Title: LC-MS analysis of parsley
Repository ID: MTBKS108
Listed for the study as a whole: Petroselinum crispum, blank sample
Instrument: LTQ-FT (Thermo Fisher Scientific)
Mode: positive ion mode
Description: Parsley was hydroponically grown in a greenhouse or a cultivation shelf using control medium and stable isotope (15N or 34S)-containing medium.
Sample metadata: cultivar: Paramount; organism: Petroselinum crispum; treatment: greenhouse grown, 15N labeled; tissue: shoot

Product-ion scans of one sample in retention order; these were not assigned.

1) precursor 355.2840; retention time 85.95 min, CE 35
strong (>30%): 263.1496 314.2593 337.1759
medium (5-30%): 149.0881 191.0634 220.9737 257.1822 283.2028 296.9805 311.3295 327.2397 331.3707 332.0751
weak (<5%): 108.9179 125.0779 133.0221 155.0567 175.1062 179.1901 189.1335 203.1364 205.2390 207.1233 211.1200 219.0540 232.9922 255.1547 266.9931 273.2426 280.7946 285.0515 299.1642 309.1348 319.0992 320.3615 325.3091

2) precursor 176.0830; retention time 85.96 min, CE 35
strong (>30%): 160.9627
weak (<5%): 145.0415

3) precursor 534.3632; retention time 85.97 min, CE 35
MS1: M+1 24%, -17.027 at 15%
strong (>30%): 255.2792 517.3325
medium (5-30%): 163.0175 178.9932 195.1983 211.0751 248.1281 279.2177 282.3138 287.2035 308.1198 313.0375 332.9698 345.3742 347.1136 353.3086 359.0537 363.1328 371.4565 388.2233 401.3660 405.3115 431.1947 433.0338 451.2435 453.3660 464.1759 473.4518 475.2617 477.3897 478.9684 482.3486 485.2006 489.3414 499.2719 507.2591

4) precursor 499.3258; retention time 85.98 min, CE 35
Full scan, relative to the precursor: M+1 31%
strong (>30%): 337.2702 445.4190 463.4060 481.3203
medium (5-30%): 181.1293 255.2636 263.2582 335.2459 343.3339 347.2476 353.2256 371.3619 379.4222 389.3000 407.3335 421.4109 425.3948 427.3396
weak (<5%): 163.0193 175.1046 189.0961 201.0994 241.0428 269.3232 275.1980 291.3208 295.2729 303.0885 307.2097 309.3489 311.2341 317.2943 325.0591 381.2987 391.3265 441.0986

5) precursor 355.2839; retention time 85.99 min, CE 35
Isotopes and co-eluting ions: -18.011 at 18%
strong (>30%): 263.2684 314.0331 327.3820 337.2662
medium (5-30%): 148.9669 165.0164 217.1419 245.2572 257.2511 267.2356 281.1724 295.2856 326.2948 332.2091
weak (<5%): 121.0646 123.1525 128.9237 135.0031 137.0013 147.1212 157.0634 158.8965 175.0181 177.0448 183.1898 189.0435 191.0428 193.1271 204.8401 211.0194 212.9696 225.1188 227.1495 229.0872 319.3289 331.3653

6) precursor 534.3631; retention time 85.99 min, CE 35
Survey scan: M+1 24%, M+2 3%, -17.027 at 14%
strong (>30%): 517.4190
medium (5-30%): 176.8334 184.9315 192.9680 245.1696 253.1768 255.0840 267.3026 268.9333 282.3030 283.3065 285.2476 287.2019 296.3146 303.2388 309.1906 310.2874 311.3376 337.3566 347.1628 349.0525 368.2826 378.2463 387.0433 393.4759 410.4395 461.4026 462.5666 474.0125 475.3468 483.8319 491.5591 494.3099 499.4344 507.7208 518.2143

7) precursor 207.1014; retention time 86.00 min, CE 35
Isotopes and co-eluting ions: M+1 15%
strong (>30%): 177.0186
medium (5-30%): 176.0154 178.1026 180.1201 193.0005
weak (<5%): 147.1244 148.1307 151.1332 151.9876 175.1100 179.0320 190.1079 192.0707

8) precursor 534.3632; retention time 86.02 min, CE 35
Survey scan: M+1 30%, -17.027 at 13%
strong (>30%): 296.3685 341.0443 421.4351 477.4251 500.4026 516.8510 517.5333
medium (5-30%): 221.2168 235.2500 255.1855 269.2874 270.7574 287.1796 289.2586 291.2726 292.0680 294.1432 305.0818 309.2538 335.1158 371.1965 389.0359 391.2116 403.2866 441.5368 447.5126 448.9593 451.2847 473.2430 475.3956 479.0274 491.3917 495.4554 503.3632 506.9590 519.2306

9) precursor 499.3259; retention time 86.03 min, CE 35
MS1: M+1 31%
strong (>30%): 337.3427 445.4340 481.2392
medium (5-30%): 245.2007 263.1785 305.2164 335.2507 347.2911 353.3369 365.2258 371.4077 389.2488 407.2470 425.3381 427.2788 463.2543
weak (<5%): 149.1421 161.1420 213.1442 235.1320 257.2249 261.1888 267.2676 275.1017 291.2625 315.1498 317.3073 319.3061 325.3054 329.3560 351.3438 361.3919 363.2890 379.3162 391.3017 421.3807

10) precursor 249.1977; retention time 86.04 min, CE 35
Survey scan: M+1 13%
strong (>30%): 104.9912 105.9831 122.9873 123.9955

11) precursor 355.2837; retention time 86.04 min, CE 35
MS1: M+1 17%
strong (>30%): 245.2674 263.2246 314.1849 337.2664
medium (5-30%): 149.0299 191.0128 267.1408 295.2145 313.3038 327.3985 331.8787
weak (<5%): 130.8983 133.0109 141.0801 147.0880 151.0408 163.0268 167.2180 175.1116 183.0249 203.0184 205.1934 207.0833 231.1684 253.1623 255.1458 257.2858 265.1939 277.2738 281.0470 283.2720 296.2563 299.1515 309.1956 310.1494 319.1031

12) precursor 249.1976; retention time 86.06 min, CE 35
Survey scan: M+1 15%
strong (>30%): 104.9944 105.9862 122.9832 123.9886

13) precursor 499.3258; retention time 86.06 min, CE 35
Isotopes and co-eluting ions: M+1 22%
strong (>30%): 337.3465 481.3301
medium (5-30%): 245.2042 263.3312 305.3251 317.2241 335.3043 353.2678 365.3829 371.3400 379.2145 389.3244 407.2416 427.2886 445.3625 463.4033
weak (<5%): 182.9649 187.0585 201.0501 213.1127 237.1819 243.1694 275.1849 293.1438 299.2728 303.2517 321.2393 325.3091 343.3440 345.2829 347.2470 367.3175 377.3276 391.3345 425.3540 433.3879

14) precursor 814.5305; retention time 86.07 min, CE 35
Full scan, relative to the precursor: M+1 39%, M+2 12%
strong (>30%): 317.3060 323.3740 350.7597 366.2548 380.1768 383.3101 397.3688 433.3548 484.8276 505.1826 523.4838 536.4452 544.4869 551.3623 608.1956 612.3324 629.4998 652.5237 681.4044 682.0063 688.6248 703.0551 713.4683 716.2485 760.4307 779.5803 796.6686
medium (5-30%): 641.2664 680.2574 684.4171

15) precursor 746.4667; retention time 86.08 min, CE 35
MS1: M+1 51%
strong (>30%): 389.1959 517.5536 535.6218 686.6302 700.0850 727.8760
medium (5-30%): 236.0869 302.3131 337.0147 407.4663 425.3981 426.1771 446.1433 453.4442 481.2606 493.2984 516.4889 531.6125 532.4210 543.2591 559.1672 561.4293 566.3182 572.1193 592.0934 598.2853 625.6896 660.9558 683.3073 696.5602 702.6397 709.9815 711.4160 716.0106 729.5690 731.3514

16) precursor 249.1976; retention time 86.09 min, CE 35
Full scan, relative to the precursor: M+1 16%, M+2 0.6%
strong (>30%): 104.9447 105.9573 122.9618 123.9944

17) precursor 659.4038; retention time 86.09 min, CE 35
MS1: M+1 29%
strong (>30%): 517.4755 641.3928
medium (5-30%): 307.2697 337.3253 431.3237 516.8699 615.2520
weak (<5%): 219.2298 237.2293 255.2494 353.1796 364.9756 379.1627 397.3453 561.5299

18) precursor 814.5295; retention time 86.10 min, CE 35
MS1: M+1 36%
strong (>30%): 498.3038 523.5482 533.2452 536.2140 570.8218 599.5600 614.6656 633.7878 652.7505 740.3188 780.1375 796.2203
medium (5-30%): 288.7985 325.1954 492.1049 516.1470 529.2545 551.2857 634.4618 640.7767 655.3115 684.4333 705.4480 722.6569 729.7061 733.3843 765.7012 778.3526

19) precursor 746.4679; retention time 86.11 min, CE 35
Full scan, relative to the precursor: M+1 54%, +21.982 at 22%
strong (>30%): 453.2198 499.4708 517.3555 535.3878 583.2455 592.6887 661.1138 679.8575 699.8362 710.9737 728.6953
medium (5-30%): 239.2710 311.0522 330.2542 352.3583 374.1887 402.4795 403.2650 439.8663 465.4240 490.8035 549.4882 554.5032 572.5742 579.2375 581.8361 603.3258 609.1136 625.4434 634.2294 645.8798 674.5172 687.0648 696.4677 727.7460 730.7210

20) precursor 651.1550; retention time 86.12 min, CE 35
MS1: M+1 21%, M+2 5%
strong (>30%): 271.0725 519.0524
weak (<5%): 403.2538 433.0970 475.1844 564.9891 633.2211

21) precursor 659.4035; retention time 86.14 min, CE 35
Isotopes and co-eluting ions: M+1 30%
strong (>30%): 517.2925 641.4932
medium (5-30%): 307.3209 337.3657 431.4451 615.1921
weak (<5%): 237.2865 319.3431 353.1740 379.2933 478.9884 518.3349

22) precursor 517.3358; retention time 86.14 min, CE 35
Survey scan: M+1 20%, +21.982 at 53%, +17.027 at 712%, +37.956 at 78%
strong (>30%): 499.3707
medium (5-30%): 253.0363 387.3125 403.2870 407.2426 425.3686 443.3318 453.4604
weak (<5%): 223.0013 228.8531 237.2340 251.1346 268.9173 273.2877 279.0640 329.2442 335.3242 337.1978 339.2996 361.0381 366.9587 369.6853 377.2167 378.2082 389.4506 415.4112 419.8214 429.2204 433.2487 455.4473 459.1851 463.1772 471.4281 473.4843 481.7948 500.4074

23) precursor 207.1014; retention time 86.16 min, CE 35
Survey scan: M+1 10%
strong (>30%): 176.0007
medium (5-30%): 151.0309 175.0441 177.0659 179.0179 192.0569
weak (<5%): 147.0129 189.0210

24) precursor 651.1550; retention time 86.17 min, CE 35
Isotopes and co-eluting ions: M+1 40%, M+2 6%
strong (>30%): 271.0544 519.1776
medium (5-30%): 565.0911
weak (<5%): 313.1396 403.1434 433.0584 475.2159 501.0873 607.1135 632.9737

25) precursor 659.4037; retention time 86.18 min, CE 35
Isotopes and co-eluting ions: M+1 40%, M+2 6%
strong (>30%): 517.3527 641.4323
medium (5-30%): 307.3497 337.3978 431.3914 615.2350
weak (<5%): 335.2827 353.1269 365.4202 379.2366 397.3076 518.3515 561.4996 640.7372

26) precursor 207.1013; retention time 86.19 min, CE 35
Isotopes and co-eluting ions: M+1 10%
strong (>30%): 176.0686
medium (5-30%): 150.9902 175.0237 177.0654 179.0301 192.0078
weak (<5%): 133.0268 147.0624 189.1018

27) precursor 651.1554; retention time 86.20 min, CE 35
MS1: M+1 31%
strong (>30%): 271.0868 519.0511
medium (5-30%): 433.0969 565.0916
weak (<5%): 403.2264 475.1271 492.3685 501.1949

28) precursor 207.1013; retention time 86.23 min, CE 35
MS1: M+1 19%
strong (>30%): 176.0514
medium (5-30%): 151.1083 175.1409 177.0492 179.0125 191.9753
weak (<5%): 133.0624 147.1095 188.9764

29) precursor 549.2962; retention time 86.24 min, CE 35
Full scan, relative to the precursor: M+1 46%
strong (>30%): 249.2667 531.1671
medium (5-30%): 207.0154 232.9356 251.2383 278.7845 298.3010 299.3049 301.0781 309.2558 310.3647 313.3021 322.9572 365.2932 400.9544 405.0634 419.3809 459.5247 461.3831 463.1859 477.0059 487.4462 489.5623 503.3000 513.0956 514.6540 515.2572 521.5182 530.4257 532.3478 533.2844
weak (<5%): 210.1676 353.0874 401.6902 455.8297 488.5582

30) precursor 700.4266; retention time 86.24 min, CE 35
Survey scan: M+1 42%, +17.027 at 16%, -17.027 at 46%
strong (>30%): 307.1710 485.3618 503.3099 647.2836 682.5120
medium (5-30%): 270.2840 271.1612 350.0875 353.0473 355.1446 395.1138 415.4516 427.1815 433.5029 445.4315 454.3719 469.2882 501.6138 506.1603 521.5041 528.2118 540.4686 550.0051 564.6621 591.3467 606.8827 610.1149 611.5903 629.3153 632.0247 632.6917 653.5259 658.4603 665.3403 683.3005 685.4672

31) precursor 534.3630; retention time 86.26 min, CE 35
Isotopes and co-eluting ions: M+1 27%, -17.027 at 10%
strong (>30%): 272.0706 282.1912 355.1733 499.2714 516.4147 517.3952
medium (5-30%): 155.1368 235.1088 245.0190 280.2558 281.0127 284.1880 286.9518 296.2568 312.9067 315.9781 318.8764 323.9803 337.1408 341.2654 342.1429 348.2100 365.8783 367.4467 374.2280 378.4204 409.0623 451.1495 458.4069 474.1256 477.3457 487.0688 488.0546 497.9473 503.7300 519.2184

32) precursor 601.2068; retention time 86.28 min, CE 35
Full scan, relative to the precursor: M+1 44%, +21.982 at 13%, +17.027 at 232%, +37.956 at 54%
strong (>30%): 233.1958 301.0184 555.2751 565.2372 583.4726
medium (5-30%): 176.9684 235.0332 239.2842 254.0916 267.0927 275.1049 289.1002 315.1168 337.4084 339.2919 353.1864 354.2646 355.1312 360.3042 369.3959 407.1659 413.2908 417.0370 419.4494 420.1064 428.8619 434.9523 450.4282 459.4973 480.1126 509.2402 539.4827 554.1984 569.4419 582.4053 584.4760

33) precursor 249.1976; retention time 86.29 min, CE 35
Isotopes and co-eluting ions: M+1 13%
strong (>30%): 104.9810 122.9566

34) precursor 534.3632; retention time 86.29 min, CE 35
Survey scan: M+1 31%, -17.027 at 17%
strong (>30%): 337.3406 355.1761 408.3960 499.3784 516.2451 517.2927 519.0134
medium (5-30%): 167.0238 186.1270 196.1506 210.9038 213.1524 220.0628 249.2929 254.2266 267.9249 270.2390 283.2943 305.1627 309.2198 339.1732 344.2090 361.0547 378.3287 409.3723 412.4207 414.1799 444.4941 446.1654 451.1362 458.5515 460.4059 487.8276 488.5098 498.2740 502.8056

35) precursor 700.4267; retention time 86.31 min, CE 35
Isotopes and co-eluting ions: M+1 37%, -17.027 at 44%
strong (>30%): 445.1547 485.4514 503.2302 647.4202
medium (5-30%): 221.2107 233.2414 271.2500 310.8158 318.1269 322.2883 371.3365 393.4678 403.3239 411.4564 433.3993 434.1447 447.5075 469.3890 516.2081 517.3183 521.2125 527.2568 535.5034 570.0654 574.3517 579.2226 601.4730 631.8882 641.4769 648.1605 653.4217 668.0367 671.6421 673.6174 682.1950 683.0377

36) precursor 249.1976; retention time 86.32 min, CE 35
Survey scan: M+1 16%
strong (>30%): 105.0542 122.9443
weak (<5%): 172.9995

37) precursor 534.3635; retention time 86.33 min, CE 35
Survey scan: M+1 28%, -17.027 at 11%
strong (>30%): 282.3005 498.9850 516.3810 517.3442
medium (5-30%): 184.0726 238.8494 247.2185 247.9867 254.8035 262.1906 270.1439 271.2176 315.7658 331.8334 336.3812 347.8700 354.9733 367.2242 373.9835 375.2409 381.2088 393.3788 394.1883 409.3845 410.6962 415.3585 424.4467 446.1247 458.2199 459.1523 464.9615 471.5436 475.1389 490.5337 491.3602 515.1192

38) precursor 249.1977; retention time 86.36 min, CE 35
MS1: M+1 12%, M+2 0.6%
strong (>30%): 104.9388 122.9667
weak (<5%): 172.9920

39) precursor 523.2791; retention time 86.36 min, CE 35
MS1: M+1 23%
strong (>30%): 337.2715
medium (5-30%): 505.1235
weak (<5%): 351.1068 419.3977

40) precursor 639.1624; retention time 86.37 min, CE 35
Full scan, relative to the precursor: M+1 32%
strong (>30%): 621.1948
medium (5-30%): 189.1934 197.2434 208.0310 248.7558 250.8630 263.2292 280.0106 311.2188 312.9632 317.1959 331.3871 366.0941 387.0983 389.2808 397.3677 405.3243 417.4372 449.3329 453.0604 455.2720 465.4138 475.5031 479.1524 523.3465 538.9520 579.1258 584.3694 602.4527 603.1125 620.0558
weak (<5%): 184.1795 416.3417 425.2581 500.9321 571.1603
